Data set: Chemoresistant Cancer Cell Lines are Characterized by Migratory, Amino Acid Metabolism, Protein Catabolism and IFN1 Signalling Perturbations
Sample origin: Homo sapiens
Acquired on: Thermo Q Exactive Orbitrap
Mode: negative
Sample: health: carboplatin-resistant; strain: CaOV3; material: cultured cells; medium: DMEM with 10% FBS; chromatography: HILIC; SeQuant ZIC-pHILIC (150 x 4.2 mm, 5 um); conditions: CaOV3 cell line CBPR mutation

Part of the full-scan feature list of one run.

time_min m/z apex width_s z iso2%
15.34 96.922 1.2e7 12 - -
15.34 432.723 6.9e6 6 1 72
15.36 308.793 1.4e7 23 - -
15.36 310.790 8.8e6 24 - -
15.36 366.751 7.2e6 16 - -
15.36 368.748 5.5e6 16 - -
15.37 306.796 8.9e6 23 - -
15.39 94.925 7.3e7 9 - -
15.39 272.794 9.6e6 18 - -
15.39 330.753 7.1e6 16 - -
15.40 92.928 1.0e8 14 - -
15.40 150.886 5.2e7 20 - -
15.40 270.797 3.1e7 19 - -
15.40 266.803 2.8e7 19 - -
15.40 326.759 1.9e7 15 - -
15.40 328.756 1.5e7 15 - -
15.40 384.717 1.1e7 15 - -
15.40 502.631 1.0e7 15 - -
15.40 324.762 9.6e6 16 - -
15.40 504.628 7.5e6 15 - -
15.40 446.670 6.2e6 14 - -
15.40 558.592 5.5e6 14 - -
15.42 268.800 4.7e7 18 - -
15.42 154.880 1.7e7 21 - -
15.42 386.714 1.0e7 15 1 56
15.42 442.676 8.0e6 15 - -
15.42 500.634 7.3e6 14 - -
15.42 89.024 5.9e6 4 - -
15.42 382.720 4.7e6 15 - -
15.43 444.673 8.4e6 15 - -
15.43 560.590 7.9e6 16 1 91
15.46 94.925 7.6e7 5 - -
15.46 152.883 5.1e7 21 - -
15.49 210.842 3.5e7 21 - -
15.52 92.928 9.1e7 4 - -
15.54 208.845 2.6e7 21 - -
15.54 214.884 2.0e7 22 - -
15.55 212.887 2.0e7 22 - -
15.57 212.839 1.8e7 21 - -
15.57 216.881 6.6e6 22 - -
15.58 89.024 1.2e7 10 - -
15.62 192.876 2.1e7 16 - -
15.62 334.842 1.0e7 12 - -
15.62 332.845 7.6e6 11 - -
15.62 194.873 6.4e6 16 - -
15.62 336.839 4.9e6 10 - -
15.63 96.970 4.3e7 58 - -
15.63 190.879 2.1e7 16 - -
15.63 252.831 1.9e7 12 - -
15.63 98.967 1.7e7 58 1 -
15.65 250.834 3.8e7 11 - -
15.65 248.837 3.0e7 12 - -
15.66 256.850 2.3e7 10 1 100
15.66 145.050 1.7e7 30 1 -
15.66 260.844 7.2e6 10 - -
15.68 198.892 3.3e7 10 1 62
15.68 298.840 5.8e6 9 - -
15.68 296.843 5.4e6 12 - -
15.68 422.770 4.9e6 7 1 41
15.69 238.884 1.8e7 8 - -
15.69 240.881 1.2e7 8 - -
15.69 158.944 1.1e7 10 - -
15.69 304.856 1.0e7 7 - -
15.69 120.949 5.5e6 19 - -
15.69 364.811 4.9e6 6 - -
15.71 100.985 3.4e7 5 - -
15.71 140.933 1.4e7 10 - -
15.71 306.853 7.0e6 7 - -
15.71 410.820 6.8e6 5 1 68
15.71 172.830 6.3e6 11 - -
15.71 168.836 5.9e6 6 - -
15.71 344.848 5.7e6 6 - -
15.71 142.930 4.7e6 11 - -
15.72 134.865 5.8e7 8 - -
15.72 132.868 5.3e7 8 - -
15.72 180.926 3.8e7 7 1 31
15.72 246.897 2.8e7 7 1 32
15.72 136.863 2.2e7 8 - -
15.72 286.890 2.0e7 6 - -
15.72 352.861 1.6e7 6 1 31
15.72 392.854 8.5e6 6 - -
15.72 170.833 8.3e6 11 - -
15.72 458.826 8.2e6 6 - -
15.72 288.887 6.4e6 6 - -
15.77 100.985 4.9e7 4 1 1
15.77 117.019 3.1e7 11 1 -
15.77 506.831 2.0e7 16 - -
15.77 484.849 1.3e7 17 - -
15.77 824.723 1.2e7 14 1 5
15.77 546.822 8.7e6 15 1 7
15.77 718.759 6.7e6 12 - -
15.77 164.000 4.8e6 10 - -
15.78 400.867 6.8e7 18 1 2
15.78 144.975 3.9e7 33 - -
15.78 347.885 2.7e7 16 1 -
15.78 612.795 2.0e7 15 1 -
15.78 89.024 1.5e7 7 - -
15.78 268.924 1.0e7 21 - -
15.78 378.885 1.0e7 19 - -
15.78 147.030 9.8e6 11 1 -
15.78 356.903 8.9e6 21 - -
15.78 440.886 7.6e6 19 - -
15.80 228.931 1.1e8 23 1 -
15.80 124.007 7.3e7 11 1 5
15.80 294.903 7.1e7 21 1 2
15.80 334.895 6.0e7 20 - -
15.80 312.914 2.1e7 21 1 2
15.80 440.859 1.8e7 18 1 6
15.80 269.964 8.1e6 11 - -
15.80 441.899 5.8e6 10 - -
15.80 375.927 5.3e6 10 - -
15.81 367.881 1.8e7 15 1 -
15.81 272.921 1.6e7 23 - -
15.81 335.935 7.2e6 10 1 -
15.83 188.939 8.8e7 25 - -
15.83 140.978 9.8e6 29 - -
15.86 162.960 6.1e7 25 - -
15.86 206.949 2.8e7 25 1 2
15.87 104.035 2.5e7 9 1 -
15.89 122.967 3.5e7 30 1 1
15.89 184.968 3.3e7 28 - -
15.89 89.024 1.3e7 11 - -
15.90 166.957 3.2e7 28 - -
15.92 100.985 4.9e7 10 - -
15.92 123.902 2.3e7 100 - -
15.92 125.900 1.4e7 101 - -
15.92 112.040 5.4e6 18 1 -
15.96 408.854 5.7e6 15 1 -
15.98 190.018 6.9e6 18 1 -
16.00 355.872 8.4e6 16 1 -
16.01 375.867 5.0e6 16 - -
16.03 522.805 6.1e6 18 1 11
16.03 628.769 5.0e6 18 - -
16.04 456.833 5.7e6 17 1 -
16.06 500.823 6.3e6 17 - -
16.07 416.841 2.0e7 17 1 8
16.10 350.869 1.6e7 20 1 -
16.10 212.834 5.7e6 223 - -
16.10 372.877 4.8e6 21 - -
16.12 310.877 2.5e7 21 1 8
16.16 244.905 2.9e7 22 1 7
16.16 89.024 9.3e6 4 - -
16.18 288.895 7.5e6 21 - -
16.19 432.815 1.0e7 16 1 -
16.19 366.843 7.8e6 16 1 20
16.19 178.934 4.8e6 25 - -
16.22 204.913 4.9e7 25 1 7
16.24 326.851 1.5e7 17 1 14
16.24 388.851 4.8e6 17 - -
16.25 448.789 6.3e6 15 1 21
16.27 182.931 1.7e7 31 1 -
16.27 260.879 1.7e7 22 1 -
16.27 200.942 9.1e6 31 1 9
16.27 382.817 5.0e6 17 - -
16.28 138.941 1.6e7 29 - -
16.28 304.869 7.4e6 21 - -
16.28 96.969 6.0e6 5 - -
16.34 342.825 9.2e6 20 - -
16.34 404.825 5.4e6 20 - -
16.36 96.969 8.6e6 16 - -
16.39 145.014 1.7e7 11 1 1
16.39 95.985 7.0e6 13 - -
16.39 214.832 6.7e6 223 - -
16.39 130.087 6.1e6 400 - -
16.42 220.887 4.4e7 29 - -
16.42 222.885 5.8e6 29 - -
16.44 282.887 5.3e6 29 1 16
16.47 276.853 1.1e7 29 - -
16.48 95.985 8.2e6 5 - -
16.50 420.799 8.4e6 28 - -
16.51 320.843 1.1e7 28 - -
16.53 358.799 8.2e6 30 1 -
16.56 89.024 8.7e6 15 - -
16.59 95.985 9.9e6 6 - -
16.65 95.985 1.1e7 4 - -
16.68 133.014 2.4e8 11 1 1
16.68 115.003 1.4e7 18 1 -
16.74 216.915 8.1e6 80 - -
16.75 298.861 1.6e7 71 - -
16.75 260.905 1.5e7 80 - -
16.75 154.915 1.4e7 79 - -
16.75 498.773 5.9e6 52 - -
16.77 398.817 1.3e7 62 - -
16.79 139.975 2.2e7 108 - -
16.79 292.827 1.0e7 60 - -
16.80 116.959 5.6e7 107 - -
16.80 198.905 2.9e7 80 - -
16.80 95.985 1.1e7 12 - -
16.80 374.772 1.0e7 48 1 35
16.82 160.949 7.2e7 98 - -
16.82 162.947 5.6e6 88 - -
16.85 536.729 8.1e6 45 1 -
16.85 636.685 4.9e6 42 1 55
16.86 236.861 7.0e7 74 1 21
16.86 436.773 1.7e7 50 1 -
16.88 336.817 2.5e7 62 - -
16.88 338.815 7.5e6 54 1 -
16.91 254.872 5.5e6 69 - -
16.91 360.861 4.8e6 64 1 -
16.94 438.771 6.3e6 50 - -
16.97 221.060 6.2e6 13 1 5
17.00 95.985 1.1e7 19 - -
17.00 89.024 7.1e6 19 - -
17.20 341.038 8.3e6 13 1 8
17.21 151.038 7.0e6 13 2 -
17.23 303.083 2.6e7 13 1 2
17.26 95.985 9.0e6 57 - -
17.27 179.056 2.5e7 13 1 1
17.36 305.068 1.3e7 14 2 -
17.38 611.143 1.3e7 15 1 14
17.39 89.024 7.4e6 46 - -
17.39 649.099 6.2e6 15 1 23
18.06 89.024 7.5e6 30 - -
18.18 223.798 1.5e7 146 - -
18.18 221.800 9.9e6 140 - -
18.80 191.019 5.2e7 16 1 2
18.83 96.960 1.5e7 5 - -
18.87 205.832 2.4e7 212 - -
18.87 173.009 2.1e7 10 1 1
18.87 203.834 2.0e7 212 - -
18.87 96.960 1.7e7 7 - -
18.87 207.830 9.7e6 210 - -
18.87 134.916 8.6e6 11 - -
18.87 129.019 4.8e6 10 1 -
18.95 89.024 7.3e6 34 - -
18.99 294.764 1.1e7 137 - -
18.99 225.795 8.6e6 248 - -
19.12 89.024 7.2e6 6 - -
19.21 89.024 6.9e6 4 - -
19.25 292.767 6.8e6 131 - -
19.27 296.762 7.1e6 140 1 -
19.29 89.024 6.8e6 6 - -
19.68 579.026 7.5e6 12 1 6
19.75 89.024 7.2e6 17 - -
19.95 89.024 6.5e6 9 - -
20.19 191.019 1.8e7 12 - -
20.22 320.061 1.7e8 8 1 3
20.22 159.527 1.4e7 8 2 -
20.22 641.131 1.3e7 6 1 7
20.24 302.051 2.2e7 8 1 2
20.26 89.024 7.3e6 19 - -
20.49 89.024 6.8e6 8 - -
20.63 89.024 6.6e6 7 - -
20.67 89.024 6.7e6 15 - -
20.95 89.024 6.8e6 16 - -
21.77 145.098 5.1e7 14 1 -
21.78 89.024 7.4e6 58 - -
22.16 89.024 6.5e6 8 - -
22.33 89.024 6.6e6 12 - -
22.90 89.024 6.8e6 282 - -
23.00 173.104 3.5e7 23 1 -
26.99 170.833 4.9e6 5 - -
27.01 214.832 1.1e7 6 - -
27.01 212.834 9.1e6 6 1 -
27.01 223.798 6.1e6 7 1 60
27.01 134.865 5.7e6 7 - -
27.01 312.730 5.5e6 6 1 79
27.01 132.868 5.0e6 7 - -
27.04 303.765 5.5e6 7 1 64
27.08 94.980 3.4e7 6 - -
27.11 96.969 1.2e7 12 - -
27.11 306.076 1.0e7 13 1 4
27.16 166.054 1.3e7 45 - -
27.25 114.936 2.5e7 22 - -
27.25 116.934 1.3e7 21 - -
27.25 89.024 5.6e6 23 - -
27.27 203.869 1.3e7 24 1 89
27.27 294.799 5.4e6 24 1 42
27.31 199.170 1.9e7 17 1 -
27.42 514.329 1.7e7 36 1 4
27.43 283.264 8.5e6 32 1 3
27.45 225.160 4.9e7 37 1 -
27.45 451.328 3.9e7 37 1 5
27.48 255.232 3.6e7 34 1 2
27.49 513.328 4.4e7 37 - -
27.49 739.496 3.0e7 36 1 11
27.51 677.495 1.6e7 36 1 12
27.51 487.305 5.5e6 26 - -
27.51 241.217 5.2e6 33 1 -
27.57 227.201 4.4e7 34 1 2
27.57 265.147 5.2e6 33 - -
27.89 134.865 1.8e7 22 - -
27.89 136.863 6.4e6 24 - -
27.91 132.868 1.5e7 25 - -
28.03 232.763 2.1e7 26 - -
28.03 234.761 1.5e7 26 - -
28.03 230.766 1.1e7 26 - -
28.03 236.758 5.4e6 26 - -
28.18 96.935 6.3e6 13 - -
28.27 96.935 7.2e6 5 - -
28.39 96.935 8.4e6 7 - -
28.55 96.935 1.1e7 9 - -
28.64 96.935 1.2e7 5 - -
28.91 185.868 1.3e7 89 - -
28.91 187.866 1.2e7 90 - -
28.93 96.935 1.4e7 16 - -
29.00 98.934 7.6e6 118 - -
29.03 207.830 3.5e7 127 - -
29.03 96.935 1.4e7 9 - -
29.40 96.935 1.2e7 5 - -
29.49 96.935 1.1e7 19 - -
29.99 96.935 9.0e6 23 - -
30.35 96.935 7.7e6 14 - -
30.69 96.935 6.7e6 5 - -
30.73 96.935 6.4e6 7 - -
30.98 96.935 6.5e6 12 - -
31.60 96.935 5.3e6 5 - -
31.70 96.935 5.0e6 19 - -
